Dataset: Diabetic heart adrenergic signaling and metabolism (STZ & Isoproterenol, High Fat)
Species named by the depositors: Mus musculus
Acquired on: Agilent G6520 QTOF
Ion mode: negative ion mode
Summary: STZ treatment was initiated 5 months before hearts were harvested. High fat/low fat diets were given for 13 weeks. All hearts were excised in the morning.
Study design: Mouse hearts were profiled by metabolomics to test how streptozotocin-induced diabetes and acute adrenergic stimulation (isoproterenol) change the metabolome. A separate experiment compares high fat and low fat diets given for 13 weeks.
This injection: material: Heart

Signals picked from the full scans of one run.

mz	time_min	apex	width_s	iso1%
265.013	2.99	1.0e3	63	-
176.972	2.99	9.9e2	33	-
234.984	2.99	9.5e2	20	-
132.858	3.04	1.0e3	57	-
188.928	3.04	6.5e2	16	-
314.886	3.04	6.4e2	24	-
233.910	3.05	7.6e2	24	-
209.053	3.05	7.0e2	21	-
466.103	3.05	6.7e2	5	-
329.079	3.05	6.4e2	23	-
345.066	3.07	9.8e2	9	-
195.894	3.09	9.8e2	15	-
519.086	3.09	8.4e2	43	-
465.112	3.10	1.2e3	10	-
230.973	3.14	7.7e2	25	-
332.249	3.17	1.1e3	13	-
227.185	3.19	7.5e2	9	-
134.962	3.19	6.9e2	18	-
336.880	3.19	6.8e2	6	-
276.036	3.19	6.5e2	15	-
1009.951	3.19	6.5e2	10	-
209.057	3.22	9.3e2	52	-
407.137	3.22	8.9e2	83	-
444.114	3.24	9.5e2	67	-
261.040	3.24	8.1e2	45	-
192.054	3.25	6.3e2	7	-
176.971	3.32	6.8e2	19	-
339.016	3.34	7.0e2	16	-
176.968	3.35	8.8e2	20	-
326.018	3.35	6.8e2	6	-
336.877	3.37	6.6e2	10	-
157.112	3.37	6.3e2	15	-
519.086	3.42	8.5e2	22	-
173.946	3.42	7.8e2	133	-
329.077	3.44	7.4e2	18	-
120.028	3.47	8.5e2	26	-
316.865	3.47	8.3e2	33	-
280.968	3.47	6.8e2	15	-
466.106	3.50	6.4e2	7	-
272.867	3.52	1.2e3	66	-
265.132	3.52	8.8e2	78	-
265.014	3.54	1.1e3	31	-
284.250	3.54	7.0e2	55	-
290.044	3.55	7.4e2	16	-
345.071	3.57	1.1e3	6	-
162.828	3.57	8.6e2	33	-
336.881	3.57	8.3e2	61	-
135.884	3.59	7.3e2	9	-
272.087	3.64	8.0e2	48	-
176.885	3.65	1.1e3	40	-
212.068	3.65	8.6e2	101	-
316.862	3.65	7.3e2	10	-
156.940	3.65	6.9e2	15	-
288.894	3.67	8.6e2	35	-
318.130	3.72	6.7e2	18	-
272.870	3.73	1.0e3	9	-
330.903	3.73	9.6e2	89	-
196.890	3.73	8.2e2	10	-
290.047	3.73	6.8e2	23	-
257.908	3.75	8.2e2	13	-
174.941	3.75	8.2e2	10	-
188.926	3.75	8.1e2	41	-
692.940	3.75	6.7e2	23	-
265.012	3.77	9.7e2	37	-
600.207	3.77	7.8e2	101	54
286.086	3.77	6.6e2	49	-
152.929	3.78	7.6e2	31	-
262.990	3.78	7.6e2	14	-
330.959	3.80	7.6e2	12	-
193.043	3.82	1.0e3	33	-
110.990	3.83	8.1e2	24	-
180.978	3.83	7.3e2	28	-
188.929	3.83	6.7e2	13	-
110.993	3.85	8.6e2	29	-
259.903	3.85	6.9e2	23	-
444.112	3.88	9.3e2	92	-
209.055	3.92	9.9e2	44	-
257.910	3.93	1.2e3	72	-
965.953	3.93	6.5e2	8	-
199.792	3.95	8.0e2	27	-
380.955	3.95	6.4e2	10	-
132.860	3.97	1.1e3	10	-
195.893	3.97	9.1e2	13	-
711.909	3.97	8.4e2	94	-
291.074	3.98	7.1e2	11	-
290.042	4.00	9.2e2	14	-
134.962	4.02	6.9e2	25	-
261.038	4.03	8.7e2	13	-
156.939	4.03	6.8e2	23	-
329.078	4.03	6.5e2	20	-
138.930	4.05	6.3e2	17	-
991.912	4.07	8.9e2	56	-
257.907	4.08	8.7e2	7	-
132.857	4.10	8.9e2	13	-
230.972	4.12	7.7e2	35	-
193.044	4.13	7.9e2	10	-
212.066	4.15	8.6e2	11	-
329.078	4.15	6.9e2	7	-
196.891	4.17	8.9e2	18	-
174.946	4.20	7.0e2	12	-
345.078	4.22	1.0e3	16	-
430.959	4.22	7.4e2	10	-
329.074	4.22	7.2e2	33	-
120.028	4.27	9.8e2	44	-
330.900	4.28	8.1e2	21	-
280.967	4.28	7.7e2	37	-
326.018	4.30	8.4e2	8	-
638.181	4.30	6.8e2	47	-
198.943	4.33	1.1e3	47	-
938.955	4.33	9.8e2	72	-
984.961	4.33	8.1e2	23	-
171.125	4.33	7.0e2	22	-
230.902	4.33	6.6e2	64	-
176.885	4.35	1.1e3	24	-
519.084	4.38	7.4e2	19	-
233.911	4.41	9.4e2	15	-
984.949	4.41	7.2e2	9	-
152.929	4.43	8.7e2	11	-
407.136	4.43	8.0e2	77	-
188.926	4.45	8.6e2	32	-
290.046	4.45	7.2e2	20	-
130.984	4.46	7.9e2	6	-
157.112	4.46	7.0e2	55	-
1161.942	4.46	6.6e2	34	-
230.900	4.46	6.3e2	16	-
691.945	4.48	1.2e3	381	-
234.984	4.48	7.9e2	64	-
230.973	4.51	7.0e2	16	-
369.222	4.51	6.7e2	14	-
272.090	4.51	6.5e2	6	-
265.013	4.53	8.5e2	13	-
318.133	4.53	6.4e2	10	-
330.902	4.55	8.3e2	11	-
330.959	4.55	7.5e2	43	-
261.041	4.60	7.1e2	12	-
316.861	4.60	6.8e2	4	-
339.015	4.61	6.3e2	61	-
262.991	4.65	8.7e2	17	-
265.010	4.65	7.6e2	17	-
253.005	4.65	6.7e2	21	-
613.867	4.66	6.9e2	21	-
367.224	4.71	1.2e3	45	-
230.902	4.71	8.2e2	34	-
1009.962	4.71	7.4e2	107	-
600.205	4.71	7.0e2	11	-
347.076	4.71	6.5e2	24	-
248.034	4.73	7.3e2	59	-
261.110	4.73	6.3e2	5	-
316.866	4.76	9.2e2	9	-
272.086	4.76	8.7e2	38	-
138.928	4.76	6.4e2	18	-
422.207	4.78	9.0e2	33	-
291.085	4.78	8.3e2	14	-
199.793	4.80	6.8e2	33	-
262.990	4.83	8.2e2	31	-
336.880	4.83	6.9e2	81	-
519.091	4.85	8.2e2	26	-
316.861	4.85	8.0e2	5	-
330.901	4.88	9.4e2	21	-
330.962	4.88	7.1e2	9	-
958.202	4.90	8.7e2	9	-
466.102	4.91	6.6e2	22	-
180.977	4.95	7.8e2	8	-
326.014	4.95	6.3e2	47	-
196.891	4.96	9.5e2	84	-
312.892	4.96	9.2e2	53	-
262.996	4.96	8.4e2	13	-
359.094	4.96	6.9e2	10	-
380.955	4.98	8.0e2	33	-
330.959	5.01	7.3e2	29	-
176.885	5.03	1.1e3	26	-
234.985	5.03	9.6e2	58	-
430.955	5.03	6.5e2	30	-
291.082	5.04	7.3e2	10	-
329.078	5.04	7.2e2	16	-
192.059	5.04	7.1e2	29	-
380.950	5.04	6.5e2	8	-
327.011	5.06	1.2e3	82	-
230.973	5.06	7.4e2	39	-
227.188	5.08	6.9e2	47	-
198.943	5.09	9.1e2	40	-
256.220	5.09	8.9e2	65	-
519.085	5.09	8.9e2	72	-
174.944	5.09	8.0e2	41	-
272.867	5.11	1.2e3	104	-
188.927	5.11	9.9e2	55	-
234.909	5.11	8.4e2	26	-
152.928	5.11	8.1e2	126	-
257.909	5.11	7.1e2	12	-
965.959	5.13	8.8e2	183	-
444.110	5.14	9.1e2	61	-
157.112	5.18	1.0e3	28	-
261.041	5.19	7.1e2	32	-
174.047	5.24	1.0e3	183	-
380.957	5.24	6.8e2	22	-
288.893	5.26	8.9e2	41	-
272.085	5.26	7.6e2	26	-
233.909	5.28	7.4e2	41	-
265.011	5.29	9.7e2	25	-
316.863	5.29	8.5e2	29	-
